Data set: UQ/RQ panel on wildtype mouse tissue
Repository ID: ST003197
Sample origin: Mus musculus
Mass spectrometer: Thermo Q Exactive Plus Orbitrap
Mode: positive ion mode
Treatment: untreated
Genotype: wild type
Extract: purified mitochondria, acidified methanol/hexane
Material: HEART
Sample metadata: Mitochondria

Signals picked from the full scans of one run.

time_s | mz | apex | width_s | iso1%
608 | 789.539 | 3.6e4 | 43 | -
608 | 902.749 | 1.5e4 | 9 | -
608 | 927.760 | 1.9e4 | 23 | -
609 | 870.710 | 1.4e4 | 1 | -
610 | 811.586 | 3.1e4 | 14 | -
610 | 794.573 | 2.2e4 | 52 | -
610 | 748.520 | 1.6e4 | 4 | -
610 | 722.503 | 1.4e4 | 13 | -
610 | 872.633 | 1.8e4 | 9 | -
610 | 865.587 | 1.7e4 | 18 | 48
610 | 813.686 | 3.3e4 | 35 | -
611 | 748.532 | 1.4e4 | 2 | -
612 | 796.571 | 1.4e4 | 15 | -
612 | 651.535 | 2.6e4 | 60 | -
612 | 880.607 | 2.7e4 | 20 | -
612 | 907.624 | 2.1e4 | 5 | -
612 | 763.615 | 2.0e4 | 6 | -
612 | 902.740 | 1.6e4 | 3 | -
613 | 736.576 | 1.6e4 | 9 | -
614 | 892.664 | 2.0e4 | 3 | -
614 | 928.768 | 2.6e4 | 42 | -
614 | 872.634 | 1.7e4 | 9 | -
615 | 844.671 | 2.6e4 | 21 | -
615 | 830.555 | 1.9e4 | 13 | -
615 | 839.556 | 1.7e4 | 11 | -
615 | 748.520 | 1.8e4 | 12 | -
615 | 828.534 | 1.7e4 | 1 | 55
616 | 845.673 | 1.7e4 | 4 | -
617 | 907.622 | 2.0e4 | 10 | -
617 | 752.525 | 1.4e4 | 3 | -
617 | 724.529 | 2.3e4 | 62 | -
618 | 828.535 | 1.4e4 | 1 | -
619 | 814.558 | 2.2e4 | 2 | -
621 | 796.572 | 1.5e4 | 16 | -
621 | 732.553 | 1.5e4 | 7 | -
621 | 736.579 | 1.6e4 | 3 | -
623 | 612.181 | 1.5e4 | 2 | -
623 | 722.503 | 1.6e4 | 10 | -
624 | 763.615 | 1.9e4 | 11 | -
624 | 882.614 | 1.9e4 | 27 | 51
624 | 814.556 | 2.2e4 | 1 | -
625 | 732.548 | 1.7e4 | 5 | -
626 | 814.533 | 2.5e4 | 2 | -
626 | 678.478 | 1.6e4 | 13 | 50
626 | 941.484 | 2.0e4 | 18 | -
626 | 907.615 | 1.7e4 | 3 | -
627 | 736.573 | 1.5e4 | 7 | -
627 | 811.587 | 3.4e4 | 15 | -
627 | 834.269 | 2.1e4 | 38 | -
627 | 907.628 | 1.5e4 | 2 | -
628 | 748.522 | 1.7e4 | 22 | -
628 | 732.554 | 1.6e4 | 3 | -
628 | 839.556 | 1.6e4 | 9 | -
628 | 776.560 | 1.4e4 | 27 | -
629 | 927.760 | 1.7e4 | 22 | -
630 | 880.607 | 2.4e4 | 14 | -
630 | 763.616 | 1.9e4 | 2 | -
630 | 732.546 | 1.4e4 | 4 | -
632 | 830.556 | 1.5e4 | 6 | -
632 | 907.615 | 1.7e4 | 5 | -
632 | 732.557 | 1.4e4 | 2 | -
633 | 811.604 | 3.4e4 | 1 | -
633 | 882.613 | 1.8e4 | 11 | -
633 | 752.530 | 1.4e4 | 13 | -
633 | 907.630 | 1.6e4 | 2 | 64
635 | 828.541 | 1.9e4 | 17 | -
635 | 811.591 | 3.2e4 | 4 | -
636 | 892.665 | 1.7e4 | 5 | -
636 | 816.570 | 1.5e4 | 24 | 46
637 | 811.604 | 3.2e4 | 3 | -
638 | 732.550 | 1.5e4 | 20 | 50
638 | 736.574 | 1.5e4 | 9 | -
638 | 814.557 | 2.0e4 | 2 | -
638 | 741.528 | 2.9e4 | 42 | -
638 | 907.615 | 1.5e4 | 5 | -
639 | 811.591 | 3.4e4 | 3 | -
639 | 828.552 | 1.8e4 | 2 | -
639 | 813.538 | 3.0e4 | 2 | -
640 | 830.560 | 1.8e4 | 22 | -
640 | 769.560 | 1.5e4 | 26 | -
641 | 892.665 | 1.5e4 | 2 | -
641 | 814.533 | 2.4e4 | 6 | -
641 | 828.540 | 1.9e4 | 6 | -
642 | 749.536 | 1.5e4 | 2 | -
643 | 749.532 | 1.6e4 | 19 | -
643 | 833.601 | 1.5e4 | 2 | -
644 | 882.616 | 1.8e4 | 9 | -
644 | 813.539 | 3.2e4 | 19 | -
645 | 796.571 | 1.5e4 | 20 | -
646 | 834.270 | 2.1e4 | 7 | -
646 | 834.243 | 1.7e4 | 1 | -
647 | 907.611 | 1.7e4 | 7 | -
647 | 828.544 | 1.8e4 | 6 | -
647 | 890.648 | 1.7e4 | 2 | -
647 | 811.596 | 3.5e4 | 5 | -
648 | 680.485 | 2.1e4 | 56 | -
648 | 941.488 | 1.8e4 | 3 | -
648 | 892.663 | 1.6e4 | 7 | -
648 | 926.764 | 2.1e4 | 1 | -
648 | 839.560 | 1.5e4 | 20 | -
649 | 882.611 | 1.7e4 | 18 | -
649 | 814.556 | 2.1e4 | 3 | -
650 | 811.604 | 3.2e4 | 1 | -
650 | 834.243 | 1.7e4 | 1 | -
651 | 890.629 | 1.5e4 | 1 | 59
651 | 725.524 | 1.4e4 | 18 | -
651 | 732.548 | 1.4e4 | 1 | -
651 | 814.534 | 2.3e4 | 4 | -
652 | 834.270 | 2.1e4 | 4 | -
652 | 857.584 | 1.4e4 | 4 | -
652 | 811.601 | 3.5e4 | 2 | -
652 | 820.598 | 1.8e4 | 3 | -
652 | 634.454 | 2.0e4 | 68 | -
652 | 844.672 | 2.4e4 | 24 | -
653 | 816.570 | 1.5e4 | 16 | -
654 | 828.544 | 1.7e4 | 11 | -
655 | 814.530 | 1.9e4 | 1 | -
655 | 902.749 | 1.7e4 | 25 | -
656 | 814.556 | 1.6e4 | 2 | -
657 | 709.504 | 1.4e4 | 44 | -
657 | 814.533 | 1.9e4 | 2 | -
659 | 943.485 | 2.6e4 | 10 | -
660 | 945.484 | 2.1e4 | 8 | -
660 | 944.485 | 2.0e4 | 9 | -
660 | 736.574 | 1.4e4 | 33 | -
660 | 814.534 | 1.8e4 | 1 | -
661 | 907.608 | 1.5e4 | 5 | -
662 | 794.578 | 1.7e4 | 17 | -
662 | 814.558 | 1.7e4 | 1 | -
663 | 752.525 | 1.5e4 | 6 | -
663 | 844.699 | 2.0e4 | 1 | -
663 | 749.533 | 1.4e4 | 6 | -
664 | 813.537 | 2.6e4 | 8 | 80
664 | 748.536 | 1.6e4 | 3 | -
665 | 882.617 | 1.5e4 | 3 | -
666 | 811.596 | 3.6e4 | 22 | -
667 | 926.518 | 1.5e4 | 7 | 67
667 | 789.536 | 1.9e4 | 9 | -
668 | 732.553 | 1.5e4 | 10 | -
669 | 816.570 | 1.5e4 | 14 | -
670 | 813.691 | 2.9e4 | 31 | -
670 | 844.669 | 2.2e4 | 2 | -
670 | 814.534 | 2.0e4 | 1 | -
672 | 814.558 | 2.1e4 | 1 | -
672 | 749.533 | 1.5e4 | 14 | -
672 | 892.660 | 1.5e4 | 5 | -
673 | 788.541 | 3.8e4 | 24 | -
673 | 724.529 | 1.8e4 | 18 | -
673 | 910.544 | 2.2e4 | 13 | -
673 | 882.607 | 1.8e4 | 2 | -
673 | 748.537 | 1.6e4 | 8 | -
673 | 789.536 | 1.7e4 | 1 | -
673 | 794.584 | 1.5e4 | 2 | -
675 | 857.586 | 1.8e4 | 12 | -
675 | 814.559 | 1.9e4 | 2 | -
675 | 814.533 | 2.2e4 | 3 | -
676 | 763.614 | 2.1e4 | 45 | -
676 | 857.578 | 1.4e4 | 2 | -
676 | 813.546 | 2.1e4 | 1 | -
677 | 844.672 | 2.0e4 | 7 | -
678 | 814.559 | 1.8e4 | 1 | -
679 | 794.576 | 1.7e4 | 13 | -
679 | 736.576 | 1.4e4 | 3 | -
679 | 752.531 | 1.4e4 | 13 | -
680 | 752.539 | 1.4e4 | 1 | -
681 | 882.611 | 1.5e4 | 14 | -
682 | 828.552 | 1.5e4 | 1 | -
683 | 814.533 | 2.0e4 | 2 | -
684 | 794.582 | 1.4e4 | 1 | -
684 | 814.558 | 2.2e4 | 4 | -
